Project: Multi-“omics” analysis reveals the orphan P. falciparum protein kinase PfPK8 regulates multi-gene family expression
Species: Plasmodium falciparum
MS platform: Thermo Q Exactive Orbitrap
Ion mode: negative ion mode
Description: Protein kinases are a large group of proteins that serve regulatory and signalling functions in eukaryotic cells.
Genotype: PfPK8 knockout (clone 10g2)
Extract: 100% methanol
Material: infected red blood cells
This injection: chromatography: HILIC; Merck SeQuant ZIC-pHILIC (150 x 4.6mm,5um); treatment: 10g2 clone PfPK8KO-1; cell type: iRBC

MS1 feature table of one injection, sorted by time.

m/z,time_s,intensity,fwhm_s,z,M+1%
208.954,1569,2.5e5,8,-,-
168.962,1569,2.3e5,16,-,-
180.926,1569,7.4e4,17,-,-
696.777,1570,4.7e5,6,-,-
652.789,1570,4.5e5,12,-,-
207.953,1570,3.9e5,19,-,-
707.771,1570,3.6e5,12,-,-
760.753,1570,3.5e5,7,-,-
91.638,1570,2.6e5,6,-,-
485.854,1570,1.9e5,12,-,-
115.001,1570,1.2e5,27,-,-
196.968,1570,9.1e4,11,-,-
674.796,1571,2.8e5,12,-,-
580.315,1571,2.8e5,10,2,81
643.797,1571,2.7e5,8,-,-
633.297,1571,2.6e5,7,-,-
825.227,1571,2.0e5,8,-,-
886.725,1571,1.8e5,18,-,-
121.041,1571,1.0e5,560,-,-
141.982,1571,7.4e4,20,-,-
789.404,1572,3.2e5,15,-,-
206.975,1572,2.3e5,4,-,-
146.980,1572,2.3e5,16,-,-
124.983,1572,2.1e5,10,-,-
258.943,1572,2.0e5,12,-,-
145.984,1572,1.8e5,15,-,-
206.958,1572,1.4e5,19,-,-
864.724,1572,1.2e5,10,-,-
315.402,1572,1.1e5,8,-,-
527.331,1572,1.0e5,10,-,-
334.854,1573,3.9e5,11,-,-
537.833,1573,2.9e5,11,-,-
838.058,1573,2.7e5,19,-,-
719.263,1573,2.7e5,6,-,-
749.760,1573,2.7e5,8,-,-
261.918,1573,2.0e5,9,-,-
303.909,1574,3.9e5,13,-,-
613.299,1574,3.7e5,8,-,-
970.685,1574,3.4e5,13,-,-
1098.655,1574,3.2e5,13,-,-
855.726,1574,3.1e5,8,-,-
560.316,1574,3.0e5,11,2,44
944.023,1574,2.4e5,6,-,-
813.734,1574,2.3e5,10,-,-
866.718,1574,2.1e5,22,-,-
103.413,1574,1.1e5,11,-,-
335.398,1574,1.1e5,9,-,-
1116.638,1574,8.8e4,18,-,-
732.093,1575,4.6e5,7,-,-
568.833,1575,4.4e5,7,-,-
767.415,1575,4.0e5,9,-,-
128.981,1575,3.8e5,14,-,-
468.855,1575,3.8e5,14,-,-
754.083,1575,3.5e5,12,-,-
91.639,1575,3.3e5,7,-,-
508.839,1575,3.0e5,12,-,-
666.280,1575,3.0e5,11,-,-
621.815,1575,3.0e5,9,-,-
686.279,1575,2.7e5,8,-,-
495.841,1575,2.7e5,13,-,-
780.760,1575,2.5e5,11,-,-
739.261,1575,2.4e5,10,2,56
663.807,1575,2.4e5,9,-,-
420.864,1575,2.3e5,5,-,-
184.951,1575,1.8e5,12,-,-
898.209,1575,1.1e5,5,-,-
747.789,1575,8.2e4,11,-,-
202.952,1575,7.8e4,20,-,-
152.978,1576,3.7e5,19,-,-
950.688,1576,3.4e5,4,-,-
873.378,1576,2.5e5,10,-,-
860.048,1576,2.0e5,25,-,-
142.982,1576,8.7e4,16,-,-
100.001,1576,7.7e4,8,-,-
100.978,1578,4.3e5,14,-,-
473.860,1578,2.2e5,9,-,-
122.952,1578,1.6e5,14,-,-
218.950,1578,9.1e4,10,-,-
273.925,1578,6.2e4,5,-,-
162.975,1579,2.5e5,8,-,-
100.997,1579,1.4e5,20,-,-
89.024,1580,3.6e5,53,-,-
112.994,1580,2.6e5,30,-,-
112.977,1580,2.2e5,5,-,-
966.010,1580,1.5e5,5,-,-
716.788,1580,5.6e4,6,-,-
103.015,1581,8.3e4,6,-,-
919.700,1582,7.1e4,7,-,-
122.976,1583,2.4e5,4,-,-
746.752,1583,1.1e5,9,-,-
845.227,1583,5.6e4,6,-,-
142.051,1583,5.1e4,30,-,-
738.108,1584,7.8e4,4,-,-
724.768,1585,5.5e4,9,-,-
792.244,1585,5.1e4,6,-,-
112.993,1586,1.6e5,25,-,-
156.943,1586,7.9e4,17,-,-
89.024,1587,3.1e5,19,-,-
409.867,1590,8.9e4,11,2,30
112.972,1590,6.9e4,4,-,-
442.853,1590,6.7e4,9,2,38
548.819,1590,6.2e4,10,-,-
193.072,1590,4.9e4,25,-,-
303.903,1591,1.1e5,11,2,23
336.888,1591,1.0e5,9,2,30
450.842,1591,6.8e4,11,-,-
462.848,1591,6.5e4,11,2,29
515.830,1591,5.9e4,11,-,-
356.885,1592,9.8e4,9,2,22
397.860,1592,8.6e4,11,-,-
96.960,1592,7.4e4,33,-,-
164.035,1592,5.3e4,27,-,-
96.970,1593,1.4e5,21,-,-
250.921,1593,9.6e4,11,2,27
355.873,1593,8.6e4,10,-,-
291.895,1593,7.7e4,12,-,-
180.958,1593,7.6e4,22,1,16
222.915,1593,6.1e4,21,-,-
112.975,1594,1.4e5,6,-,-
364.873,1594,9.5e4,10,-,-
408.855,1594,9.3e4,10,-,-
375.869,1594,8.9e4,10,-,-
344.877,1594,8.4e4,11,-,-
417.855,1594,6.4e4,11,-,-
311.892,1594,5.9e4,11,-,-
840.699,1594,5.1e4,8,-,-
246.930,1595,8.1e4,11,1,17
522.806,1595,7.2e4,9,-,-
500.819,1595,6.8e4,8,-,-
628.771,1595,6.7e4,8,-,-
416.842,1596,2.4e5,7,-,-
456.835,1596,8.9e4,8,-,-
328.878,1596,6.2e4,12,-,-
352.864,1596,5.0e4,8,-,-
244.906,1598,3.1e5,8,-,-
310.878,1598,2.4e5,7,-,-
350.870,1598,1.7e5,9,-,-
538.780,1598,5.8e4,6,-,-
516.793,1598,5.6e4,6,-,-
112.977,1599,2.0e5,8,-,-
432.816,1599,1.4e5,7,-,-
90.971,1599,8.7e4,27,-,-
326.852,1600,1.8e5,7,-,-
448.790,1600,1.2e5,5,-,-
366.844,1600,1.2e5,6,-,-
532.769,1600,5.3e4,4,-,-
260.880,1601,2.5e5,7,-,-
200.942,1601,1.6e5,19,-,-
112.979,1601,1.1e5,9,-,-
156.952,1601,1.0e5,23,-,-
382.819,1601,8.8e4,7,-,-
304.870,1601,5.7e4,7,-,-
548.743,1601,5.7e4,4,-,-
342.826,1602,1.7e5,6,-,-
464.763,1602,8.8e4,5,-,-
398.792,1602,8.6e4,7,-,-
564.718,1602,5.7e4,4,-,-
442.781,1602,5.6e4,5,-,-
404.826,1602,5.2e4,5,-,-
480.738,1603,9.2e4,5,-,-
458.756,1603,7.4e4,17,-,-
580.691,1603,5.6e4,5,-,-
414.766,1605,9.6e4,24,-,-
658.669,1605,5.9e4,11,-,-
558.711,1606,6.3e4,9,-,-
182.931,1608,2.3e5,31,-,-
112.999,1608,6.2e4,11,-,-
634.624,1608,5.6e4,12,-,-
520.758,1608,4.9e4,17,-,-
138.942,1608,3.9e5,30,-,-
112.978,1608,2.6e5,33,-,-
101.024,1608,8.0e4,117,-,-
596.667,1608,6.9e4,38,-,-
112.972,1608,5.6e4,11,-,-
96.970,1610,1.3e5,41,-,-
222.885,1610,1.0e5,28,-,-
625.664,1610,8.2e4,20,-,-
160.928,1610,5.2e4,13,-,-
156.939,1612,1.1e5,52,-,-
116.946,1612,9.8e4,17,-,-
278.852,1612,7.2e4,22,-,-
637.689,1612,5.7e4,8,-,-
94.980,1613,8.6e4,59,-,-
606.686,1613,8.4e4,17,-,-
593.664,1613,5.4e4,5,-,-
775.600,1613,5.0e4,7,-,-
116.950,1613,4.5e5,5,-,-
276.854,1613,2.6e5,29,-,-
236.881,1613,1.4e5,9,-,-
198.886,1613,8.9e4,15,-,-
624.665,1613,8.2e4,6,-,-
164.072,1613,5.3e4,29,-,-
487.751,1613,5.1e4,6,-,-
544.686,1613,4.9e4,4,-,-
538.729,1614,3.3e5,14,1,11
358.799,1614,2.3e5,24,-,-
498.774,1614,2.3e5,16,-,-
320.844,1614,1.7e5,23,-,-
736.644,1614,1.7e5,13,-,-
420.801,1614,1.2e5,23,-,-
